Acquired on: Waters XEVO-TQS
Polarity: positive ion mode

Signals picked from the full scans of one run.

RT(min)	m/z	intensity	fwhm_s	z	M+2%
0.87	358.441	5.1e7	12	-	-
0.87	358.505	5.1e7	12	-	-
0.87	356.841	4.9e7	12	-	-
0.87	359.082	4.9e7	14	-	-
0.87	356.777	4.6e7	12	-	-
0.87	356.905	4.5e7	12	-	-
0.87	356.713	4.5e7	13	-	-
0.87	356.649	4.4e7	14	-	-
0.87	356.969	4.2e7	12	-	-
0.87	356.585	4.2e7	14	-	-
0.87	356.521	4.1e7	14	-	-
0.87	357.033	3.9e7	13	-	-
0.87	267.410	3.8e7	14	-	-
0.87	358.377	3.7e7	13	-	-
0.87	356.457	3.7e7	13	-	-
1.07	513.929	1.3e8	359	-	-
1.07	514.121	1.3e8	382	-	-
1.07	514.057	1.3e8	378	-	-
1.07	513.993	1.3e8	361	-	-
1.07	514.569	1.3e8	381	-	-
1.07	514.634	1.3e8	365	-	-
1.07	514.313	1.3e8	387	-	-
1.07	514.250	1.3e8	387	-	-
1.07	514.185	1.3e8	386	-	-
1.07	514.377	1.3e8	387	-	-
1.07	514.506	1.3e8	382	-	-
1.07	514.442	1.3e8	388	-	-
1.07	458.367	1.3e8	404	-	-
1.07	458.303	1.3e8	404	-	-
1.07	458.239	1.3e8	403	-	-
1.07	458.175	1.3e8	398	-	-
1.07	458.431	1.3e8	403	-	-
1.07	458.559	1.3e8	385	-	-
1.07	458.495	1.3e8	398	-	-
1.09	513.865	1.3e8	196	-	-
1.09	485.892	1.3e8	109	-	-
1.09	485.956	1.3e8	143	-	-
1.09	486.020	1.3e8	156	-	-
1.09	486.661	1.3e8	142	-	-
1.09	486.596	1.3e8	159	-	-
